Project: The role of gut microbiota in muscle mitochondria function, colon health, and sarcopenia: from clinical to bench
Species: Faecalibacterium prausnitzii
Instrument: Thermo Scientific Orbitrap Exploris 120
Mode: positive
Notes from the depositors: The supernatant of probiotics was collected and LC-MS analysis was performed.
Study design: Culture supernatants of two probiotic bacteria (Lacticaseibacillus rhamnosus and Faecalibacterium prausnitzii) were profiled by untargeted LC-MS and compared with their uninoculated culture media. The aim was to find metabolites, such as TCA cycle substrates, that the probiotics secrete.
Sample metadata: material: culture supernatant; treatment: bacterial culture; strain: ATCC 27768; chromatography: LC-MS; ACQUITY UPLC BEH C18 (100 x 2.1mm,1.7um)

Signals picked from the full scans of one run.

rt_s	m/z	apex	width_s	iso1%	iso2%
143	70.7	7.6e5	4	-	-
143	616.4	6.5e5	6	-	-
143	1010.5	6.4e5	3	62	-
143	497.2	6.4e5	2	-	-
143	663.3	5.0e5	3	-	-
143	219.1	4.1e5	6	-	-
143	70.8	2.9e5	3	-	-
143	783.0	2.2e5	11	-	-
143	658.3	2.9e6	5	38	-
143	546.3	2.6e6	3	23	-
143	516.3	1.8e6	3	-	-
143	520.3	1.4e6	4	28	-
143	626.3	6.7e5	3	-	-
143	641.4	6.4e5	5	-	-
143	336.2	6.0e5	4	-	-
143	694.4	5.1e5	6	-	-
143	90.1	4.8e5	25	-	-
143	801.5	3.2e5	5	-	-
143	631.4	3.0e5	7	-	-
144	601.4	1.5e6	3	-	-
144	576.3	1.3e6	4	28	-
144	251.1	1.3e6	4	-	-
144	207.1	9.9e5	5	-	-
144	605.4	7.8e5	5	-	-
144	597.4	6.8e5	4	-	-
144	534.3	4.0e5	5	-	-
144	963.5	3.1e5	4	-	-
144	827.5	2.5e5	3	-	-
145	575.4	1.9e6	3	-	-
145	615.4	1.6e6	5	-	-
145	310.2	1.5e6	5	-	-
145	197.1	1.3e6	6	23	-
145	661.4	1.0e6	5	-	-
145	589.4	7.8e5	3	-	-
145	551.3	5.7e5	6	-	-
145	836.5	3.7e5	4	-	-
145	625.7	3.4e5	4	-	-
145	641.1	2.8e5	3	-	-
145	363.2	2.4e5	3	-	-
145	675.4	1.8e6	7	34	-
